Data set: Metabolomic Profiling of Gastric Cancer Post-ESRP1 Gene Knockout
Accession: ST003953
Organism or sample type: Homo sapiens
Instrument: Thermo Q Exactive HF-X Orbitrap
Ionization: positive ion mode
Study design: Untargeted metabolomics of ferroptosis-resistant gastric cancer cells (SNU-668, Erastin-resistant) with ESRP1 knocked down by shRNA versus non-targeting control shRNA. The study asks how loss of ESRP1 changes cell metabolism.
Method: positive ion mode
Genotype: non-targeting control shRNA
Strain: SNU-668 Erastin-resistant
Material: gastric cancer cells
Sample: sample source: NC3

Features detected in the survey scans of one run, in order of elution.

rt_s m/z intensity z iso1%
463 102.536 1.7e6 - -
463 293.004 1.6e6 - -
463 184.082 1.6e6 - -
463 168.016 1.3e6 - -
464 287.014 1.9e6 - -
464 156.984 1.2e6 - -
464 281.266 1.8e6 - -
465 94.064 2.8e6 - -
465 318.976 1.3e6 - -
465 223.939 1.1e6 - -
465 94.053 9.5e5 - -
465 170.059 1.7e6 - -
465 111.558 1.0e6 - -
465 240.952 8.7e5 - -
465 192.094 1.2e6 - -
466 205.092 1.0e6 - -
466 267.019 9.1e5 - -
467 104.062 3.9e6 - -
467 147.516 1.6e6 - -
467 221.942 1.3e6 - -
467 150.112 2.0e6 - -
467 72.028 1.3e6 - -
467 280.162 9.6e5 - -
468 83.539 2.3e6 - -
469 282.269 8.6e5 - -
469 184.101 1.2e6 - -
470 124.041 1.1e7 - -
470 170.026 1.4e6 - -
470 151.042 1.8e6 - -
470 170.059 1.3e6 - -
470 162.103 1.0e6 - -
471 83.018 8.0e5 - -
471 179.048 1.0e6 - -
471 104.563 8.6e5 - -
471 104.062 4.2e6 - -
471 84.096 2.5e6 - -
471 84.078 2.5e6 - -
471 92.043 1.1e6 - -
472 74.534 1.0e6 - -
472 170.023 1.0e6 - -
472 94.065 1.3e6 - -
473 114.073 6.8e6 - -
473 83.540 1.6e6 - -
474 88.076 6.6e6 - -
475 123.043 8.1e5 - -
477 102.092 1.1e7 - -
479 114.073 7.4e6 - -
